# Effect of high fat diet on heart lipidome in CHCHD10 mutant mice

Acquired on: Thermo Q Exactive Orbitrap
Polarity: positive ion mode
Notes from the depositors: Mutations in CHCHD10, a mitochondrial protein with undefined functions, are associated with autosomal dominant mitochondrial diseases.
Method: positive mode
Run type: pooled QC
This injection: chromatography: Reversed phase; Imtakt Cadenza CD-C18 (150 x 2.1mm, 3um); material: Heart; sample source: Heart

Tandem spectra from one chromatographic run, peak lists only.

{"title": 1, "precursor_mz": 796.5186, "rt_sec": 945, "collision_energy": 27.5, "mzs": [86.0963,184.0730,185.0765,186.0775,195.0025], "intensities": [44,999,176,58,83]}

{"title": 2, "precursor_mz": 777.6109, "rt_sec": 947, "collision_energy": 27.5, "mzs": [81.0697,86.0962,95.0854,110.0211,120.9659,146.9813,184.0730,185.0767,207.9978,570.5461,636.5053], "intensities": [46,50,53,45,134,53,999,52,794,121,74]}

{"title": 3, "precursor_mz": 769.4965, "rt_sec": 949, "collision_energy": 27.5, "mzs": [86.0964,184.0730,185.0766,195.0026], "intensities": [40,999,114,448]}

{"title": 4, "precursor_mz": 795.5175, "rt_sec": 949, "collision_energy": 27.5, "mzs": [86.0963,184.0730,185.0766], "intensities": [43,999,100]}

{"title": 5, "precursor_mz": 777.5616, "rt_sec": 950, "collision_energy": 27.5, "mzs": [86.0964,95.0854,120.9659,184.0730,185.0766,207.9977,570.5463,636.5052], "intensities": [51,40,66,999,91,415,60,96]}

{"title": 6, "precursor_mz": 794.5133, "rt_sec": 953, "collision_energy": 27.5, "mzs": [86.0963,184.0730], "intensities": [43,999]}

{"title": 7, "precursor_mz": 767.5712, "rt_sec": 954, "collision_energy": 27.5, "mzs": [86.0963,146.9814,184.0730,185.0766,626.5136], "intensities": [52,64,999,103,41]}

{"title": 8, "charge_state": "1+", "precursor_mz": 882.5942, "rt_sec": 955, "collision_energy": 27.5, "mzs": [86.0962,184.0730], "intensities": [67,999]}

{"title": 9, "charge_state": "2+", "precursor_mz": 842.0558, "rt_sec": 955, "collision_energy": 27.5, "mzs": [86.0963,146.9816,184.0730,185.0764,645.4825,646.4809,671.5017,672.5072,769.4708,795.4886], "intensities": [349,562,999,100,338,141,299,154,92,42]}

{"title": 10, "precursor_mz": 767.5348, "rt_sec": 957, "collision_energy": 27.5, "mzs": [86.0964,184.0730,185.0765], "intensities": [42,999,103]}

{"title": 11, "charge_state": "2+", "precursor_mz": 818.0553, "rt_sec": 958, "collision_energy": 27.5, "mzs": [86.0963,146.9815,184.0730,185.0765,645.4841], "intensities": [69,59,999,58,82]}

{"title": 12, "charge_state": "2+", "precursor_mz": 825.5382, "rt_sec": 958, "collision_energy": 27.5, "mzs": [86.0963,91.8094,95.0854,124.9998,184.0729,185.0762,367.1930,478.3282,479.3344,533.2990,550.2504,550.3278,551.3308,569.2999,623.4996,624.5067,844.5118], "intensities": [414,97,41,40,999,113,115,707,55,45,40,606,112,50,55,42,83]}

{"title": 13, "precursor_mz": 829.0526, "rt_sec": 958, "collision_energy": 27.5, "mzs": [86.0963,146.9814,513.2363,623.5040,624.5043,645.4839,646.4865,769.4777,770.4753], "intensities": [545,999,43,126,52,940,406,107,41]}

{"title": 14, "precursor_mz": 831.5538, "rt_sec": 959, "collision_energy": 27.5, "mzs": [86.0962,184.0729], "intensities": [46,999]}

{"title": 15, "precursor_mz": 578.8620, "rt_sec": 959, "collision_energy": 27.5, "mzs": [154.1854,207.0145,299.3069,323.3039,324.2870,478.9771,561.7806], "intensities": [740,750,888,999,851,670,876]}

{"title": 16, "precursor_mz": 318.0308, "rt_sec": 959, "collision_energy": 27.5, "mzs": [101.9469,151.9906,185.8016], "intensities": [793,999,892]}

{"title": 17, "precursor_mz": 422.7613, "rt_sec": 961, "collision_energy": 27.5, "mzs": [86.0963,124.9998,163.0150,367.1935,368.1964,419.2543], "intensities": [309,55,70,999,202,83]}

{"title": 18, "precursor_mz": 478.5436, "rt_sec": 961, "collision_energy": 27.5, "mzs": [81.0699,380.8898,404.0828], "intensities": [999,550,659]}

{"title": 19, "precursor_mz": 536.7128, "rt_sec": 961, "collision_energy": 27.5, "mzs": [50.9129,71.9851,73.9433,91.0570,167.0549,291.2294,299.0607,300.0627,312.3444,344.9769,415.0371], "intensities": [58,59,64,140,376,74,999,139,74,92,77]}

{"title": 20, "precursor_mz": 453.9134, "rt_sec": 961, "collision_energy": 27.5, "mzs": [63.6414,69.7330,77.2840,91.8098,92.6283,121.5181,147.1309,184.4642,234.3969,367.1959,368.1956], "intensities": [502,454,552,999,519,494,520,568,606,867,919]}

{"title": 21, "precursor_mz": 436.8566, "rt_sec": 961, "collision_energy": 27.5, "mzs": [53.6774,57.8806,62.3730,63.3367,91.8093,99.5262,115.7912,154.8785,254.4787,419.7974], "intensities": [788,722,742,807,878,776,870,999,838,911]}

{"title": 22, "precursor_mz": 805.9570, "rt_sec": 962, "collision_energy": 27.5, "mzs": [184.0730], "intensities": [999]}

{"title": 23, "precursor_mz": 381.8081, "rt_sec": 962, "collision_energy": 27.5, "mzs": [134.0304,249.0584,277.8796,340.3571], "intensities": [209,215,218,999]}

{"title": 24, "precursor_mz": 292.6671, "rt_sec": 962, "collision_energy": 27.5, "mzs": [101.0595,129.9812,146.9505,155.0788], "intensities": [999,914,931,878]}

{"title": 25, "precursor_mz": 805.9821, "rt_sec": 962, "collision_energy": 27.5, "mzs": [86.0963,184.0730], "intensities": [51,999]}

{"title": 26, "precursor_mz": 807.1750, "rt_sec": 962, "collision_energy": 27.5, "mzs": [86.0963,184.0730], "intensities": [48,999]}

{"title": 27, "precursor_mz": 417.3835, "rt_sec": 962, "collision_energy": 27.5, "mzs": [94.0713,150.1924,265.0647,340.8386], "intensities": [718,719,803,999]}

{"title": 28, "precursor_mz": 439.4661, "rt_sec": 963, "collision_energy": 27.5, "mzs": [81.0669,133.0859,218.8774,317.7492], "intensities": [661,957,673,999]}

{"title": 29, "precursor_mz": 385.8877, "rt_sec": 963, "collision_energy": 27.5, "mzs": [62.9698,127.1117,129.0545,299.8594], "intensities": [492,583,999,562]}

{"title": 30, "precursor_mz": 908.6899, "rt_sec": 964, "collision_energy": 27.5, "mzs": [86.0963,184.0730,185.0768], "intensities": [55,999,86]}

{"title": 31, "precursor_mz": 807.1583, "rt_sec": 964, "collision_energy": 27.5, "mzs": [86.0963,184.0730], "intensities": [48,999]}

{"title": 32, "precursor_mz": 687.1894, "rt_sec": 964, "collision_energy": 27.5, "mzs": [71.0157,77.0128,103.9419,148.9122,184.0729,322.6658,365.2332,663.2015], "intensities": [452,432,403,390,999,487,463,612]}

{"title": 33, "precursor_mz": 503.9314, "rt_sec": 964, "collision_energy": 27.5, "mzs": [70.0865,70.9186,91.9681,248.2559], "intensities": [685,760,804,999]}

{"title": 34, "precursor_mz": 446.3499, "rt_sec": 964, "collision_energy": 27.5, "mzs": [59.4628,61.7297,78.1548,91.8120,95.1994,101.5850,436.6262], "intensities": [742,686,733,883,826,880,999]}

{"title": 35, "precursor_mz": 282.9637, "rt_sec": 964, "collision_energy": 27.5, "mzs": [71.0856,81.0698,89.0595,104.0217,117.0456,161.0609,183.8596,242.2845], "intensities": [803,844,999,693,859,900,750,859]}

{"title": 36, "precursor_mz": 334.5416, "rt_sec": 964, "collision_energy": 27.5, "mzs": [56.9807,57.5252,70.4687,81.7762,91.8127], "intensities": [681,656,633,739,999]}

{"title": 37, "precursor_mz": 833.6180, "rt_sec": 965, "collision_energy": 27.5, "mzs": [86.0963,184.0730,185.0765], "intensities": [49,999,114]}

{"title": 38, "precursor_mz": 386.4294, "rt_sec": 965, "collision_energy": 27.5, "mzs": [57.0703,61.0362,129.0539,272.2617], "intensities": [681,650,999,842]}

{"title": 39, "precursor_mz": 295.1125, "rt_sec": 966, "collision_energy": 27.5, "mzs": [95.0855,106.0488,235.0239,253.0328], "intensities": [471,394,999,889]}

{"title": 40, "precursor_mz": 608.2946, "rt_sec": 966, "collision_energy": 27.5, "mzs": [74.9960,112.8611,118.9614,151.1094,164.1044,278.2175,496.5115,575.2902], "intensities": [782,726,812,857,819,893,959,999]}
